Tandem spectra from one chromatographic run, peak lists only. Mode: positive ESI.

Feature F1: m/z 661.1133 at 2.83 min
130.090: 2%
162.055: 14%
163.057: 3%
190.049: 10%
201.118: 3%
208.062: 29%
209.064: 3%
215.144: 3%
246.005: 6%
256.047: 2%
257.091: 2%
264.016: 12%
265.020: 2%
281.983: 2%
282.027: 79%
283.031: 14%
286.023: 2%
300.037: 14%
301.043: 2%
353.162: 2%
453.059: 100%
454.059: 22%
455.060: 4%
457.061: 3%
471.069: 45%
472.074: 9%
473.075: 2%

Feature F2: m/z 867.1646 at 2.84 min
190.052: 2%
208.061: 12%
209.065: 2%
453.060: 100%
454.062: 22%
455.066: 5%
471.069: 52%
472.073: 10%

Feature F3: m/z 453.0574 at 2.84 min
84.051: 5%
102.058: 4%
129.106: 4%
130.090: 6%
137.068: 4%
137.080: 4%
156.104: 4%
162.058: 32%
172.101: 4%
177.102: 4%
182.086: 4%
188.074: 4%
190.047: 5%
198.115: 4%
199.119: 4%
202.016: 7%
208.058: 8%
210.045: 6%
227.106: 5%
228.054: 14%
238.039: 12%
239.041: 4%
245.187: 7%
246.006: 24%
254.035: 8%
256.051: 28%
260.093: 4%
264.018: 22%
282.028: 100%
283.028: 19%
290.080: 4%
300.036: 22%
305.046: 4%
306.193: 6%
348.191: 5%
451.253: 4%

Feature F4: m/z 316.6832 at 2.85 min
84.088: 6%
110.104: 6%
112.091: 11%
114.099: 8%
115.091: 8%
116.074: 60%
127.042: 17%
138.068: 6%
142.093: 7%
146.061: 8%
150.092: 22%
152.108: 6%
154.087: 7%
157.110: 10%
161.070: 9%
162.055: 13%
167.125: 7%
169.136: 10%
175.117: 7%
180.107: 27%
181.108: 10%
185.103: 22%
188.074: 7%
194.130: 7%
195.118: 7%
197.128: 7%
198.111: 15%
211.154: 26%
215.141: 15%
216.123: 13%
228.178: 8%
239.150: 100%
240.153: 21%
256.176: 20%
282.029: 10%
284.172: 7%

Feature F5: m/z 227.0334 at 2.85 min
91.059: 4%
111.997: 3%
113.074: 4%
116.054: 14%
123.951: 3%
134.062: 11%
135.067: 5%
136.083: 3%
144.046: 31%
146.055: 3%
148.040: 8%
153.032: 3%
162.057: 100%
163.059: 13%
164.059: 3%
168.077: 3%
172.010: 3%
174.023: 12%
174.987: 10%
176.073: 3%
182.123: 3%
183.089: 3%
183.105: 3%
184.008: 10%
184.972: 8%
190.018: 6%
192.032: 5%
202.016: 10%
203.016: 3%
208.028: 3%
209.036: 3%
210.047: 19%
211.040: 5%
218.010: 6%
220.030: 8%
224.021: 3%

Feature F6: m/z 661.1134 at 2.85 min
116.073: 9%
162.057: 30%
174.066: 6%
181.098: 7%
190.049: 17%
198.123: 9%
203.103: 8%
208.061: 41%
209.065: 6%
213.126: 6%
215.137: 11%
216.080: 8%
216.097: 7%
222.094: 7%
223.111: 6%
224.103: 10%
227.071: 7%
234.132: 6%
246.009: 11%
251.146: 7%
264.018: 14%
282.028: 100%
300.036: 21%
326.162: 5%
328.144: 6%
341.184: 6%
380.126: 7%
437.137: 6%
453.061: 99%
454.058: 29%
455.147: 8%
471.071: 54%
472.064: 7%
586.295: 6%
591.250: 6%
659.386: 7%

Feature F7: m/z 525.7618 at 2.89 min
86.104: 9%
116.073: 10%
126.068: 9%
136.064: 17%
156.073: 20%
164.057: 12%
171.151: 24%
188.073: 13%
189.114: 9%
199.144: 29%
208.064: 14%
209.059: 9%
222.085: 14%
229.151: 12%
235.117: 21%
236.103: 9%
253.082: 17%
253.127: 100%
254.136: 11%
268.165: 11%
269.124: 30%
283.158: 9%
295.215: 9%
297.085: 16%
297.120: 53%
298.118: 19%
301.120: 11%
329.111: 9%
333.152: 9%
347.124: 17%
353.144: 9%
380.160: 13%
410.202: 39%
441.254: 9%
523.240: 12%
523.285: 10%

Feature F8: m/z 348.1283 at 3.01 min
98.110: 6%
107.054: 8%
110.073: 7%
116.073: 6%
119.085: 6%
130.070: 11%
132.048: 100%
133.054: 13%
137.052: 6%
142.089: 7%
144.077: 6%
145.032: 6%
146.066: 14%
150.059: 9%
156.105: 6%
157.081: 8%
163.083: 5%
169.085: 10%
176.078: 15%
183.097: 7%
188.072: 10%
207.117: 6%
211.083: 12%
216.108: 6%
218.109: 6%
223.088: 5%
234.125: 7%
239.081: 7%
244.107: 42%
245.114: 8%
283.105: 9%
313.094: 12%
329.125: 8%
330.120: 23%
331.117: 15%
348.128: 58%

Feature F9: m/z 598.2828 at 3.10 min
110.074: 15%
115.090: 7%
145.033: 11%
156.078: 100%
157.080: 4%
168.137: 3%
173.086: 4%
177.056: 56%
178.060: 10%
182.082: 4%
185.110: 4%
188.069: 4%
198.078: 4%
213.091: 3%
215.097: 3%
215.138: 6%
221.082: 4%
229.034: 4%
233.135: 3%
238.086: 4%
245.144: 3%
250.147: 5%
267.170: 36%
268.174: 12%
279.136: 4%
282.137: 3%
284.140: 3%
293.148: 6%
297.140: 4%
302.088: 3%
339.159: 5%
394.196: 3%
422.171: 5%
443.216: 5%
444.214: 4%
598.277: 3%

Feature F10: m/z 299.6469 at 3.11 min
81.051: 9%
95.063: 10%
98.063: 13%
110.076: 73%
116.081: 8%
120.085: 13%
122.039: 10%
131.092: 7%
132.075: 10%
134.072: 8%
137.063: 92%
138.064: 9%
140.036: 7%
145.032: 46%
151.077: 9%
152.020: 9%
156.080: 30%
159.099: 7%
160.032: 8%
160.996: 9%
171.080: 8%
177.054: 100%
178.062: 9%
181.064: 9%
190.128: 7%
207.081: 8%
217.105: 7%
222.057: 7%
239.095: 9%
243.211: 7%
250.121: 13%
250.144: 22%
252.155: 11%
283.110: 22%
287.144: 7%
297.132: 7%

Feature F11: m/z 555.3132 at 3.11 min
84.086: 10%
100.080: 56%
110.076: 7%
116.067: 8%
120.085: 8%
147.078: 13%
155.121: 35%
156.070: 11%
171.153: 21%
172.155: 8%
187.143: 8%
206.111: 7%
215.103: 7%
215.134: 7%
222.112: 9%
225.091: 7%
249.069: 7%
253.197: 7%
267.140: 7%
282.143: 9%
294.221: 7%
304.118: 7%
321.141: 6%
373.147: 7%
383.112: 10%
421.208: 17%
422.217: 13%
425.205: 6%
438.219: 7%
474.254: 7%
520.276: 9%
537.207: 6%
537.305: 100%
538.305: 34%
539.309: 16%
555.315: 65%

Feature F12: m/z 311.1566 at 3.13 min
84.050: 9%
84.086: 4%
91.058: 7%
108.054: 8%
110.075: 13%
117.033: 6%
117.064: 5%
118.067: 9%
133.055: 6%
134.058: 5%
136.043: 100%
137.038: 8%
145.034: 7%
146.062: 8%
156.087: 6%
156.112: 5%
162.058: 7%
174.047: 5%
177.060: 5%
177.103: 4%
184.009: 5%
186.094: 4%
188.080: 5%
195.100: 5%
209.024: 8%
219.036: 4%
219.123: 4%
221.126: 5%
230.010: 4%
232.134: 4%
233.019: 4%
236.130: 5%
237.090: 4%
238.040: 17%
248.025: 5%
266.036: 7%

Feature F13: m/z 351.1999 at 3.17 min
81.052: 4%
93.049: 4%
95.065: 14%
110.073: 4%
116.074: 3%
120.081: 5%
123.058: 100%
124.061: 4%
131.073: 3%
136.079: 4%
137.060: 3%
144.049: 5%
144.081: 6%
146.061: 9%
147.068: 5%
156.084: 3%
162.057: 25%
165.074: 3%
180.082: 7%
181.083: 3%
184.087: 3%
191.084: 7%
197.131: 3%
201.120: 3%
208.074: 4%
208.095: 5%
208.144: 5%
216.061: 3%
219.094: 3%
229.094: 3%
236.136: 4%
237.088: 9%
239.143: 4%
304.191: 3%
319.657: 3%
334.066: 3%

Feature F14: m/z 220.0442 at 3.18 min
91.058: 16%
92.067: 8%
95.066: 8%
110.078: 10%
123.023: 9%
124.035: 7%
128.052: 29%
130.067: 16%
132.053: 22%
136.078: 7%
146.061: 100%
147.069: 18%
151.125: 7%
160.076: 8%
161.061: 7%
162.056: 14%
167.031: 7%
172.095: 7%
173.027: 7%
174.063: 9%
176.038: 15%
184.010: 21%
186.024: 8%
189.050: 8%
189.097: 7%
196.002: 8%
197.998: 8%
201.993: 8%
202.026: 19%
204.035: 7%
211.041: 7%
212.003: 11%
213.056: 8%

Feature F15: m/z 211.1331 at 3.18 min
77.042: 11%
84.965: 12%
90.051: 12%
91.060: 37%
103.059: 11%
104.061: 20%
105.075: 10%
109.069: 11%
110.031: 10%
110.992: 11%
115.059: 13%
117.063: 16%
119.050: 11%
125.021: 10%
128.053: 96%
129.055: 25%
130.072: 13%
132.047: 56%
133.106: 10%
134.068: 10%
143.064: 10%
146.064: 100%
147.068: 29%
148.065: 11%
153.040: 9%
156.017: 10%
164.026: 9%
170.974: 10%
174.021: 13%
184.008: 45%
185.015: 12%
188.977: 9%
192.031: 27%
193.016: 11%
198.958: 10%
202.019: 58%

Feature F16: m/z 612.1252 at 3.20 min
86.107: 2%
116.077: 2%
146.063: 5%
185.094: 2%
192.065: 8%
201.128: 3%
206.118: 2%
211.137: 4%
214.045: 3%
215.087: 2%
229.159: 2%
230.011: 10%
230.118: 3%
231.016: 3%
237.142: 2%
238.038: 2%
238.116: 2%
248.023: 17%
249.023: 3%
266.034: 100%
267.036: 7%
268.036: 4%
284.044: 17%
285.046: 3%
289.045: 2%
297.122: 3%
365.146: 3%
421.069: 87%
422.074: 21%
422.138: 2%
423.073: 4%
423.200: 2%
439.080: 25%
440.083: 6%

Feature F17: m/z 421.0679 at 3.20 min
84.086: 5%
127.089: 11%
128.073: 3%
130.095: 3%
136.078: 6%
146.062: 21%
147.112: 4%
152.112: 3%
153.058: 4%
161.059: 3%
162.057: 5%
163.038: 5%
168.141: 4%
180.109: 3%
181.101: 4%
183.116: 5%
186.023: 5%
192.068: 5%
204.035: 4%
214.047: 7%
214.146: 4%
219.994: 4%
220.031: 8%
222.042: 14%
228.068: 3%
230.012: 22%
230.046: 5%
238.037: 28%
240.053: 26%
241.055: 4%
248.021: 24%
249.027: 4%
266.033: 100%
267.038: 7%
284.044: 11%
405.112: 3%

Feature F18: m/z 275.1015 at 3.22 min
84.087: 6%
104.060: 8%
110.080: 8%
118.063: 11%
128.069: 9%
129.072: 38%
130.068: 17%
132.084: 6%
139.061: 7%
142.068: 11%
154.064: 10%
155.080: 6%
156.081: 100%
157.087: 23%
166.064: 12%
167.078: 9%
168.080: 18%
170.066: 10%
173.079: 7%
182.096: 6%
183.095: 8%
184.008: 11%
184.077: 81%
185.077: 23%
193.037: 6%
194.012: 6%
202.024: 11%
202.085: 10%
209.108: 14%
212.070: 7%
220.025: 12%
224.027: 7%
234.953: 10%
238.036: 13%
239.049: 9%
240.061: 9%

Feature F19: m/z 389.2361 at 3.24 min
86.101: 30%
87.063: 8%
91.058: 8%
109.107: 7%
120.082: 9%
121.085: 8%
131.091: 4%
136.084: 8%
137.096: 4%
142.087: 5%
146.060: 7%
147.118: 4%
150.097: 5%
157.133: 6%
162.059: 10%
164.081: 5%
168.087: 6%
170.066: 6%
173.131: 100%
174.130: 9%
177.059: 6%
177.102: 7%
178.085: 4%
179.094: 4%
183.078: 9%
189.121: 11%
201.119: 5%
207.086: 6%
210.095: 5%
211.145: 4%
217.067: 4%
229.065: 4%
250.049: 4%
271.109: 4%
276.090: 5%
288.136: 5%

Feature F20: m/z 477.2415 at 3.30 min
86.103: 6%
107.051: 5%
115.094: 6%
116.076: 8%
120.085: 10%
130.064: 7%
136.082: 8%
147.078: 11%
164.072: 6%
167.080: 6%
175.118: 10%
177.050: 5%
193.098: 5%
207.097: 6%
208.067: 7%
212.101: 5%
215.140: 8%
219.154: 7%
225.109: 6%
232.062: 6%
245.121: 6%
247.172: 5%
249.111: 90%
250.122: 7%
251.085: 5%
251.125: 100%
252.127: 24%
253.087: 5%
253.128: 5%
253.156: 5%
258.106: 5%
268.168: 7%
291.039: 5%
323.084: 6%
351.078: 13%
417.226: 8%

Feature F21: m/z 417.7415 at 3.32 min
110.073: 10%
116.073: 5%
120.084: 4%
127.044: 3%
129.068: 5%
136.068: 3%
146.093: 4%
156.079: 27%
157.079: 3%
159.095: 4%
163.042: 6%
164.069: 6%
171.116: 3%
183.149: 6%
187.121: 3%
192.067: 3%
197.133: 3%
198.091: 3%
211.147: 6%
212.150: 3%
214.107: 5%
215.142: 3%
216.123: 8%
223.062: 3%
223.150: 4%
239.112: 7%
240.094: 5%
243.174: 3%
253.141: 100%
254.141: 16%
255.145: 8%
286.151: 3%
310.131: 4%
352.193: 3%
400.178: 3%
415.258: 3%

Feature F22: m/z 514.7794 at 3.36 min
120.086: 23%
136.075: 19%
156.079: 23%
164.074: 19%
166.087: 17%
171.116: 61%
187.145: 16%
206.117: 69%
211.145: 15%
214.124: 14%
217.101: 18%
217.137: 39%
239.182: 20%
245.100: 14%
251.136: 33%
251.165: 15%
255.145: 23%
261.090: 17%
262.119: 31%
263.141: 15%
265.119: 15%
265.159: 21%
267.172: 15%
269.177: 25%
272.111: 15%
272.169: 32%
277.189: 78%
278.140: 25%
278.192: 17%
294.214: 100%
295.217: 36%
366.237: 28%
485.289: 21%
496.277: 53%
497.270: 30%
512.294: 17%

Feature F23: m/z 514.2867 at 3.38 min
116.072: 10%
120.085: 34%
128.113: 7%
136.080: 10%
162.058: 9%
171.114: 21%
173.128: 9%
202.087: 10%
206.119: 33%
223.108: 8%
223.146: 9%
231.163: 8%
245.088: 11%
251.159: 8%
253.117: 14%
262.120: 8%
263.109: 8%
265.162: 11%
275.132: 15%
276.135: 12%
277.191: 51%
278.137: 28%
278.193: 11%
281.138: 8%
284.198: 9%
294.219: 50%
295.220: 9%
348.229: 9%
366.238: 13%
369.186: 8%
405.128: 8%
471.299: 10%
496.285: 38%
511.200: 8%
512.212: 9%
514.284: 100%

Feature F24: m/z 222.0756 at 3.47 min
77.042: 4%
89.043: 9%
90.049: 2%
92.054: 3%
93.057: 2%
104.053: 2%
106.072: 4%
107.054: 13%
115.063: 2%
116.054: 79%
117.056: 6%
118.063: 3%
120.954: 3%
129.101: 3%
130.070: 2%
133.056: 2%
134.064: 58%
135.064: 8%
143.087: 3%
144.047: 74%
145.048: 12%
148.040: 6%
149.045: 2%
154.042: 2%
158.973: 2%
161.055: 3%
162.056: 100%
163.025: 2%
163.061: 16%
163.938: 2%
167.076: 2%
174.986: 2%
176.982: 2%
188.969: 3%
204.966: 2%
205.061: 2%

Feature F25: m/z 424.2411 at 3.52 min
84.086: 9%
86.103: 5%
100.079: 43%
110.077: 12%
118.090: 100%
120.083: 17%
121.084: 6%
123.061: 9%
128.071: 11%
130.070: 6%
132.083: 8%
136.077: 6%
142.127: 5%
143.083: 5%
153.062: 5%
156.080: 5%
159.094: 22%
162.084: 5%
175.120: 8%
177.058: 5%
187.090: 10%
187.143: 5%
195.088: 10%
197.097: 5%
199.181: 7%
200.144: 8%
204.138: 5%
206.117: 5%
207.086: 7%
213.122: 6%
213.160: 5%
231.170: 29%
245.102: 9%
252.110: 5%
257.049: 5%
326.171: 5%

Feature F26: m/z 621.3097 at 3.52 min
87.104: 10%
110.074: 14%
116.074: 23%
120.086: 24%
197.127: 11%
201.123: 16%
211.106: 9%
211.143: 16%
215.136: 31%
218.103: 12%
221.127: 14%
225.123: 9%
229.152: 17%
251.139: 18%
257.089: 9%
263.139: 100%
265.156: 53%
279.138: 14%
293.153: 24%
295.163: 57%
296.168: 11%
313.174: 27%
323.158: 22%
331.187: 15%
337.140: 9%
341.161: 11%
393.970: 13%
415.970: 12%
416.953: 9%
440.215: 28%
455.984: 9%
475.999: 12%
477.988: 23%
540.001: 67%
558.015: 15%
621.313: 10%

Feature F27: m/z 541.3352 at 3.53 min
100.079: 49%
101.083: 10%
112.112: 6%
120.083: 7%
136.078: 5%
143.121: 4%
149.063: 7%
171.150: 56%
172.156: 10%
177.054: 6%
191.077: 5%
196.143: 4%
197.129: 8%
202.087: 5%
205.133: 17%
206.118: 80%
207.123: 17%
214.156: 7%
220.136: 4%
222.113: 4%
224.140: 8%
229.150: 7%
233.164: 4%
242.149: 6%
257.092: 5%
269.144: 4%
277.189: 29%
341.213: 7%
375.270: 7%
393.286: 13%
425.243: 7%
426.245: 5%
442.264: 7%
524.324: 6%
539.323: 4%
541.336: 100%

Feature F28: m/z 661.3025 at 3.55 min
162.056: 1%
186.129: 1%
258.106: 1%
261.127: 1%
263.135: 2%
293.152: 1%
398.208: 4%
400.179: 1%
453.206: 3%
454.213: 1%
455.227: 5%
456.235: 1%
467.227: 1%
471.195: 2%
489.210: 2%
497.232: 9%
498.240: 3%
499.252: 9%
500.253: 3%
515.216: 1%
520.220: 2%
541.262: 9%
542.258: 3%
543.209: 1%
543.273: 1%
564.255: 3%
565.266: 1%
581.256: 3%
617.279: 19%
618.283: 6%
619.282: 2%
625.278: 4%
643.291: 1%
644.287: 2%
645.293: 1%
661.304: 100%

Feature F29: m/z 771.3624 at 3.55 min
116.074: 40%
201.126: 11%
249.122: 13%
261.120: 15%
261.158: 11%
263.140: 100%
264.144: 10%
279.131: 39%
293.152: 50%
295.165: 27%
297.143: 11%
323.158: 62%
331.172: 15%
341.169: 14%
362.209: 16%
377.199: 9%
408.192: 10%
413.198: 10%
440.221: 23%
445.216: 11%
455.195: 13%
463.223: 18%
470.227: 57%
471.225: 10%
473.202: 13%
477.258: 11%
491.216: 11%
492.146: 16%
541.260: 16%
555.278: 14%
567.279: 12%
585.289: 36%
602.267: 16%
621.304: 9%
661.300: 9%
753.349: 12%

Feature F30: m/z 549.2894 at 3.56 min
110.066: 10%
112.116: 8%
116.074: 10%
120.083: 45%
121.084: 12%
146.084: 8%
166.089: 10%
171.117: 11%
173.131: 10%
177.061: 11%
187.074: 11%
200.107: 8%
201.125: 9%
206.113: 15%
213.124: 9%
215.139: 13%
220.133: 11%
222.083: 9%
223.143: 100%
224.144: 31%
226.072: 10%
236.118: 8%
248.097: 8%
251.137: 50%
252.145: 12%
263.138: 33%
315.139: 9%
317.122: 11%
350.132: 11%
383.105: 14%
401.176: 8%
427.181: 10%
462.194: 8%
489.201: 9%
547.253: 9%
549.286: 9%

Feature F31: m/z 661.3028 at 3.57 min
120.081: 2%
180.102: 1%
185.094: 2%
258.095: 1%
263.138: 2%
295.164: 1%
323.152: 1%
398.201: 4%
400.185: 1%
453.206: 4%
454.215: 1%
455.224: 5%
456.230: 2%
466.234: 2%
467.228: 1%
489.202: 2%
497.237: 11%
499.250: 12%
500.255: 4%
515.214: 2%
520.218: 4%
528.232: 1%
541.264: 12%
542.269: 2%
543.211: 2%
564.251: 3%
581.256: 2%
582.268: 1%
599.274: 2%
617.278: 17%
618.283: 6%
619.278: 1%
625.278: 4%
626.285: 3%
643.294: 2%
661.304: 100%

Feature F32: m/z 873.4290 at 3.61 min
192.069: 9%
242.146: 10%
249.109: 12%
262.110: 12%
263.137: 15%
313.194: 11%
329.138: 15%
359.120: 15%
384.142: 9%
412.142: 14%
430.147: 15%
439.188: 10%
471.183: 10%
473.191: 10%
483.184: 19%
484.180: 14%
501.193: 48%
558.209: 15%
572.260: 12%
582.248: 13%
585.281: 18%
628.171: 10%
629.254: 16%
643.306: 23%
653.283: 20%
661.312: 14%
671.295: 72%
672.306: 20%
674.301: 12%
724.320: 23%
725.347: 10%
742.326: 51%
743.343: 16%
744.327: 10%
855.402: 14%
873.430: 100%

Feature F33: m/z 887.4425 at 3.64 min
141.108: 11%
242.150: 16%
263.142: 16%
271.134: 9%
279.137: 9%
300.103: 9%
313.184: 23%
329.146: 13%
352.110: 9%
355.231: 13%
373.141: 11%
374.134: 10%
384.225: 11%
387.166: 10%
409.225: 9%
426.161: 12%
428.230: 10%
444.168: 10%
444.291: 11%
471.221: 10%
499.243: 14%
501.189: 12%
515.201: 15%
572.229: 34%
573.224: 11%
596.267: 11%
614.275: 27%
643.267: 9%
657.327: 21%
667.311: 34%
685.311: 84%
686.312: 24%
756.353: 43%
757.359: 33%
869.447: 9%
887.452: 100%

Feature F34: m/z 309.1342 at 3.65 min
103.059: 7%
116.075: 5%
120.083: 25%
130.034: 6%
130.070: 12%
132.084: 6%
134.062: 5%
136.084: 13%
138.066: 9%
146.066: 10%
147.043: 11%
152.075: 5%
155.074: 6%
159.078: 9%
175.081: 5%
183.096: 6%
190.097: 7%
193.133: 6%
194.078: 100%
195.080: 10%
202.126: 6%
203.036: 7%
210.097: 6%
214.087: 6%
223.072: 6%
226.014: 7%
228.053: 5%
237.191: 6%
238.119: 6%
240.054: 9%
280.054: 7%
290.212: 7%
293.076: 7%
296.069: 7%
300.036: 8%
307.161: 28%

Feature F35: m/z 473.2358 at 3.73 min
97.080: 5%
107.054: 9%
114.106: 41%
115.111: 4%
116.074: 6%
120.085: 7%
131.132: 18%
137.063: 5%
187.144: 18%
191.071: 5%
195.077: 3%
203.069: 3%
219.064: 8%
223.076: 14%
237.089: 4%
255.101: 87%
256.103: 15%
263.140: 4%
265.084: 4%
269.116: 5%
279.098: 4%
283.096: 4%
290.140: 5%
297.111: 100%
298.114: 18%
299.118: 3%
308.149: 6%
315.121: 42%
316.122: 7%
325.105: 7%
333.145: 4%
414.190: 15%
415.193: 3%
455.228: 4%
456.213: 7%
473.239: 49%

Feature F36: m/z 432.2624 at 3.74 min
86.102: 26%
87.103: 13%
110.077: 13%
116.074: 13%
120.084: 31%
123.120: 14%
129.100: 13%
136.079: 100%
136.120: 10%
137.070: 11%
146.087: 14%
147.117: 39%
159.065: 22%
159.095: 14%
169.138: 16%
187.110: 35%
188.072: 13%
195.119: 11%
199.180: 15%
215.107: 22%
216.124: 89%
217.116: 28%
234.108: 12%
242.149: 11%
249.159: 26%
259.167: 11%
260.203: 24%
279.096: 16%
300.179: 12%
335.140: 12%
339.167: 12%
373.277: 13%
378.165: 33%
416.232: 11%
430.181: 17%
430.232: 17%

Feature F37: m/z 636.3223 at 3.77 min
116.075: 12%
215.138: 8%
236.115: 8%
263.138: 100%
264.143: 9%
265.153: 6%
279.134: 16%
293.150: 20%
295.164: 23%
297.142: 10%
313.175: 12%
323.158: 49%
331.186: 17%
341.170: 22%
346.196: 5%
349.194: 15%
359.180: 18%
362.207: 9%
374.193: 8%
377.189: 22%
396.189: 6%
426.199: 9%
440.216: 23%
470.227: 41%
471.229: 9%
477.272: 5%
488.237: 17%
506.248: 12%
524.258: 12%
541.261: 9%
555.278: 31%
556.284: 5%
585.288: 39%
586.294: 5%
621.310: 32%
622.314: 7%

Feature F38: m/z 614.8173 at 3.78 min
86.100: 5%
129.071: 4%
140.047: 4%
147.050: 4%
177.057: 4%
200.101: 19%
203.141: 9%
213.124: 4%
215.139: 5%
221.128: 4%
228.125: 4%
229.122: 5%
229.151: 6%
233.166: 4%
234.123: 4%
235.107: 4%
244.128: 100%
245.132: 12%
261.164: 11%
263.101: 4%
301.167: 4%
302.130: 4%
305.196: 4%
313.182: 7%
315.196: 5%
324.204: 4%
355.160: 5%
357.217: 8%
374.244: 5%
406.202: 4%
410.246: 4%
436.226: 4%
467.211: 4%
469.175: 4%
611.326: 4%
613.289: 4%

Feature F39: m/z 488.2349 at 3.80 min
86.104: 7%
108.049: 4%
110.076: 4%
116.080: 5%
120.047: 6%
120.085: 15%
122.062: 21%
126.059: 11%
133.066: 4%
136.079: 4%
138.057: 35%
148.040: 6%
152.107: 5%
159.096: 5%
166.052: 100%
166.086: 4%
167.054: 10%
170.113: 8%
180.105: 10%
183.150: 6%
197.130: 4%
206.122: 5%
213.127: 7%
217.134: 12%
218.140: 5%
245.128: 4%
246.135: 5%
251.132: 4%
263.104: 7%
277.079: 4%
280.129: 9%
295.163: 14%
377.175: 5%
378.184: 4%
470.235: 5%
488.238: 15%

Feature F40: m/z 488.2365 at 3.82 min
86.103: 7%
102.060: 6%
108.050: 5%
120.085: 22%
122.062: 9%
124.041: 9%
126.057: 9%
130.087: 4%
133.063: 5%
135.105: 3%
138.058: 28%
139.060: 3%
148.045: 3%
155.083: 3%
166.052: 100%
167.053: 9%
170.120: 7%
181.097: 4%
183.149: 8%
199.146: 3%
206.114: 4%
211.147: 10%
217.133: 26%
218.142: 4%
228.073: 7%
245.129: 13%
251.139: 4%
277.155: 4%
278.171: 4%
280.136: 10%
295.161: 15%
341.169: 4%
360.156: 5%
377.177: 11%
378.180: 5%
488.230: 5%

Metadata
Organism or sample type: Mus musculus
Acquired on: maXis 4G
Treatment: vehicle
Material: feces
Extract: methanol-water (7:3)
Time: time point 3
Dataset: Bile acids gavage experiment
Repository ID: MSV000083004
